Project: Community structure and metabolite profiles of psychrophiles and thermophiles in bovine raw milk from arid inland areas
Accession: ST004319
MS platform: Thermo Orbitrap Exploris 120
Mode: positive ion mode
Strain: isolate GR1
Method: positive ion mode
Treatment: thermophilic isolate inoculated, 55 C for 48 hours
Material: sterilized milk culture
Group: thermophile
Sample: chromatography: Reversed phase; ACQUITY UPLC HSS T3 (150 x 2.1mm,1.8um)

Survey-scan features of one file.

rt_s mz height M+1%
1 111.969 1.0e6 -
1 139.964 8.3e5 -
2 100.510 1.9e6 -
8 113.017 4.1e5 -
8 118.087 5.3e5 -
9 117.960 5.8e5 6
9 101.509 5.2e5 -
10 113.964 3.9e6 -
10 306.893 3.9e5 -
10 117.960 5.9e5 -
10 100.014 5.7e5 -
10 100.510 3.4e6 -
11 115.964 1.4e6 -
11 113.017 4.1e5 -
11 117.960 6.0e5 -
12 128.951 4.9e5 -
13 113.964 3.7e6 -
13 115.965 1.3e6 -
14 199.988 1.5e6 -
14 159.965 4.4e5 -
14 113.964 3.5e6 -
14 149.956 4.9e5 -
14 137.988 1.0e6 -
15 282.911 7.5e5 18
15 171.993 2.0e6 -
15 101.509 4.0e5 -
16 113.964 3.5e6 -
16 130.967 2.6e6 -
18 118.087 5.4e5 -
18 154.991 9.8e5 -
19 113.964 3.4e6 -
19 113.964 3.5e6 -
20 148.977 2.3e6 -
20 241.885 6.6e5 -
20 118.087 5.4e5 -
20 158.962 1.5e7 -
20 176.972 2.8e6 -
20 128.951 5.5e5 -
21 204.967 5.4e5 -
21 113.964 3.3e6 -
21 303.885 7.9e5 -
21 258.887 7.1e5 -
21 259.895 4.8e5 -
21 186.957 4.0e6 -
21 130.967 2.5e6 -
21 114.972 2.0e6 -
21 156.966 9.9e5 -
22 276.897 4.9e5 -
22 118.087 5.5e5 -
22 275.890 4.8e5 -
24 128.951 4.3e5 -
29 113.964 3.2e6 3
29 118.087 5.9e5 -
31 114.972 1.5e6 -
32 113.964 3.1e6 -
33 118.087 6.3e5 -
33 139.983 4.4e5 -
35 118.087 6.4e5 -
37 113.964 3.3e6 -
38 100.510 1.3e6 -
39 100.011 2.5e6 5
39 100.510 2.1e6 -
39 185.984 1.3e6 5
39 144.957 1.0e6 4
39 116.962 9.0e5 -
39 111.519 7.2e5 11
39 162.968 6.7e5 4
39 143.959 5.3e5 -
39 157.989 4.7e5 -
39 161.970 4.3e5 -
39 272.942 4.1e5 16
39 244.947 3.9e5 14
40 151.036 3.0e6 3
40 128.020 2.2e6 12
40 123.041 1.9e6 4
40 110.009 1.5e6 5
40 100.025 6.4e5 14
40 239.967 5.0e5 13
40 125.987 9.7e6 4
41 143.997 2.9e6 3
41 113.964 2.3e6 -
41 167.013 2.3e6 7
41 260.925 4.4e5 -
41 265.904 4.2e5 -
41 102.034 1.5e6 -
41 243.923 4.8e5 10
41 225.912 4.2e5 -
41 112.019 4.6e5 -
42 100.510 1.1e6 -
43 152.948 6.8e5 -
43 220.935 1.6e6 4
43 224.129 1.6e6 14
44 226.952 1.1e7 4
44 430.915 3.1e6 7
44 288.923 3.1e6 5
44 362.927 2.6e6 6
44 498.903 2.2e6 9
44 566.890 1.8e6 11
44 634.878 1.4e6 11
44 702.865 1.3e6 11
44 424.898 1.3e6 8
44 356.910 1.2e6 5
44 492.886 9.4e5 9
44 770.853 9.3e5 13
44 304.895 9.3e5 6
44 560.873 7.7e5 10
44 838.841 7.6e5 13
44 294.940 6.8e5 -
44 301.142 6.5e5 19
44 628.861 6.3e5 12
44 253.910 6.0e5 -
44 696.848 5.5e5 13
44 906.828 5.3e5 16
44 764.835 4.5e5 14
44 440.871 4.2e5 9
44 275.892 4.0e5 -
44 372.883 3.9e5 -
44 242.926 4.6e5 -
45 167.074 1.1e6 9
46 158.962 5.3e6 -
46 118.087 4.7e5 -
47 110.020 4.0e5 -
47 353.093 4.0e5 30
47 113.964 1.9e6 3
47 527.159 1.4e6 22
47 272.066 9.5e5 25
47 280.052 4.1e5 35
47 427.077 9.8e5 -
47 381.081 6.0e5 18
47 522.204 6.0e5 18
48 365.106 1.3e7 13
48 211.553 6.2e6 17
48 442.041 1.4e6 -
48 145.050 5.9e5 -
48 707.223 5.8e5 26
48 443.124 5.5e5 30
48 360.151 5.2e6 14
48 362.098 3.3e6 30
48 140.069 2.5e6 6
48 182.079 1.8e6 -
48 219.539 1.7e6 18
48 370.084 1.5e6 29
48 325.114 1.5e6 14
48 396.036 1.5e6 28
48 200.045 1.2e6 15
48 220.539 1.0e6 17
48 443.049 9.1e5 18
48 533.156 8.7e5 40
48 482.186 8.4e5 19
48 220.558 8.2e5 15
48 738.152 7.5e5 38
48 191.039 7.3e5 14
48 371.085 6.4e5 36
48 290.085 5.6e5 11
48 111.020 7.2e5 -
48 437.063 4.7e5 21
48 113.964 2.0e6 -
48 176.092 1.8e6 8
48 236.939 1.2e6 -
48 100.510 7.4e5 -
48 254.950 4.6e5 -
49 118.087 5.5e6 5
49 160.097 2.0e7 8
49 114.092 1.0e6 6
49 433.020 6.5e5 13
50 131.930 7.1e5 -
50 177.007 5.4e5 -
50 172.957 1.4e6 -
50 174.113 9.7e5 9
51 149.941 4.7e5 -
51 174.954 4.1e5 -
52 192.160 2.1e6 10
52 243.183 3.4e6 28
52 202.181 5.9e7 12
52 246.207 3.1e6 15
52 158.154 1.7e6 11
52 221.170 1.1e6 27
52 194.118 9.7e5 16
52 265.197 4.0e5 29
53 247.167 3.7e5 12
53 142.967 5.6e5 4
53 126.972 8.1e5 4
53 190.988 5.7e5 5
54 302.197 6.2e5 17
54 172.977 5.6e6 -
54 137.988 7.6e5 4
54 111.020 7.6e5 -
54 100.510 5.5e5 -
54 102.034 3.8e5 -
54 113.964 1.6e6 -
55 137.988 7.0e5 5
56 100.510 5.9e5 -
57 113.964 2.0e6 -
57 111.020 7.5e5 -
57 110.020 7.0e5 -
57 100.510 5.8e5 -
59 100.510 5.8e5 -
60 113.964 2.3e6 3
61 182.030 7.3e5 4
62 113.964 2.3e6 -
62 100.510 5.1e5 -
63 168.014 4.9e5 4
65 100.510 4.6e5 -
65 224.129 1.7e6 13
66 182.986 7.9e5 -
67 113.964 2.3e6 -
67 141.959 1.7e6 3
67 118.087 7.2e5 -
68 159.969 6.3e5 -
68 124.087 5.3e5 6
68 202.181 1.3e7 12
68 243.184 4.5e6 31
68 246.207 2.3e6 16
68 194.118 2.0e6 12
68 485.360 1.2e6 30
68 132.102 5.1e5 6
68 158.154 4.2e5 12
68 164.973 5.0e5 -
68 111.021 4.9e5 -
68 173.079 4.3e5 7
69 100.510 5.4e5 -
69 302.197 4.2e5 12
69 113.964 2.2e6 -
69 158.003 5.6e5 -
71 100.510 4.6e5 -
72 111.020 6.4e5 -
74 110.020 7.9e5 -
74 100.510 5.0e5 -
74 116.017 9.0e5 5
75 100.510 4.3e5 -
76 195.123 6.5e5 8
76 100.510 4.5e5 -
76 217.105 3.9e5 8
79 130.967 5.7e5 3
80 186.957 1.1e6 -
80 243.183 6.1e6 29
80 485.360 5.0e5 28
80 158.962 3.7e6 -
81 302.197 1.4e6 18
81 171.993 4.1e5 -
82 113.964 2.1e6 -
83 148.977 4.8e5 -
84 110.020 8.4e5 -
84 176.972 5.9e5 -
85 100.510 3.7e5 -
87 113.964 2.0e6 -
88 221.170 9.4e5 27
92 113.964 2.0e6 -
95 113.964 2.0e6 -
99 111.020 4.3e5 -
112 113.964 1.9e6 -
121 110.020 6.5e5 -
126 113.964 1.9e6 -
127 113.964 1.9e6 -
128 200.048 9.8e6 11
128 154.042 1.4e6 9
128 118.087 8.1e5 -
138 113.964 1.8e6 -
141 113.964 1.7e6 -
148 113.964 1.7e6 -
152 110.020 5.8e5 -
156 113.964 1.7e6 -
159 114.092 2.2e6 -
159 113.964 1.7e6 -
160 110.020 5.7e5 -
161 114.092 5.4e6 7
162 114.092 5.7e6 7
165 113.964 1.7e6 -
166 113.964 1.6e6 -
168 113.964 1.6e6 -
169 110.020 5.7e5 -
172 110.020 5.6e5 -
172 113.964 1.6e6 -
174 113.964 1.6e6 -
181 110.020 5.7e5 -
183 113.964 1.6e6 -
190 113.964 1.5e6 -
192 130.159 8.2e5 -
202 256.851 6.6e6 46
202 384.773 5.1e6 47
202 113.964 1.5e6 -
203 242.176 3.1e6 47
203 316.213 1.8e6 18
203 111.020 3.9e5 -
203 362.760 1.3e6 47
207 406.786 8.4e5 50
207 271.527 1.1e6 52
210 110.020 8.5e5 -
210 290.190 7.5e5 50
210 434.781 4.6e5 51
212 286.144 4.3e5 21
213 300.199 2.2e6 36
213 336.569 7.0e5 6
213 252.929 5.9e5 -
213 599.391 9.8e5 38
213 252.678 9.0e5 2
215 336.903 4.1e5 -
216 263.685 2.0e6 -
216 526.362 1.4e6 63
216 351.244 1.4e6 63
217 304.865 4.3e5 64
217 425.776 8.2e5 52
217 850.544 5.5e5 51
217 284.186 1.4e6 49
217 263.936 1.3e6 -
217 264.186 4.9e5 -
218 315.205 3.9e5 35
218 441.789 2.6e6 55
218 294.862 4.6e6 52
219 300.199 5.4e6 36
219 110.020 9.6e5 -
219 599.391 1.1e6 33
220 280.186 1.8e6 50
220 419.776 5.9e5 50
220 111.020 4.7e5 -
221 278.186 1.4e6 30
221 309.537 6.0e5 51
222 110.020 1.0e6 -
223 322.213 4.6e5 39
225 292.444 4.8e5 -
225 583.379 4.4e5 76
226 284.186 4.5e5 33
226 567.365 4.0e5 34
226 110.020 1.1e6 -
226 292.193 7.0e5 29
226 389.255 4.2e5 -
228 113.964 1.2e6 -
228 214.064 2.5e6 10
231 332.873 9.4e5 57
231 498.805 4.4e5 56
233 113.964 1.2e6 -
235 103.076 7.9e5 5
235 149.118 1.7e6 8
235 171.100 8.0e5 8
236 235.181 2.1e6 15
236 113.964 1.2e6 -
237 357.216 1.5e6 40
237 713.423 4.9e5 40
238 110.020 1.3e6 -
240 110.020 1.4e6 -
242 113.964 1.1e6 -
245 198.128 1.1e7 15
245 113.964 1.1e6 -
246 242.155 3.3e6 17
246 172.134 7.0e5 9
246 194.116 9.7e5 9
248 118.087 6.2e5 -
249 430.245 1.1e6 23
252 113.964 9.8e5 -
257 110.020 1.7e6 -
257 113.964 8.6e5 -
258 218.212 1.2e6 12
260 109.101 3.8e5 8
260 110.020 1.4e6 -
261 113.964 7.3e5 -
261 455.190 5.8e5 26
261 239.090 7.2e6 11
261 217.108 1.5e6 12
262 272.114 7.5e5 13
262 312.106 4.9e5 13
262 290.124 4.6e5 12
262 113.964 7.1e5 -
267 113.964 7.1e5 -
267 501.345 1.9e6 31
271 558.330 6.8e5 34
271 222.186 9.7e5 16
274 562.373 5.0e5 33
275 113.964 8.0e5 -
275 592.314 4.2e5 38
276 183.079 3.8e5 8
277 207.125 4.9e5 11
280 286.129 8.7e5 14
280 304.140 5.0e5 15
280 326.122 4.7e5 15
281 515.324 5.4e5 29
281 238.121 3.9e5 12
282 113.964 8.6e5 -
283 576.389 4.7e5 37
283 286.238 4.3e5 40
284 246.243 1.5e6 15
286 290.270 4.0e5 18
287 588.320 4.4e5 40
288 455.353 4.2e5 32
289 306.244 5.0e5 24
292 269.137 6.4e5 14
292 628.408 1.1e6 37
292 113.964 8.2e5 -
295 124.087 8.3e5 -
296 415.172 4.9e5 21
296 662.393 8.3e5 39
296 113.964 7.8e5 -
297 226.181 3.7e6 14
297 244.191 1.8e6 14
297 266.173 9.3e5 15
298 416.354 5.7e5 28
299 359.328 1.3e6 23
299 113.964 7.3e5 -
300 295.228 1.3e6 20
300 353.231 8.1e5 20
300 277.217 4.5e5 21
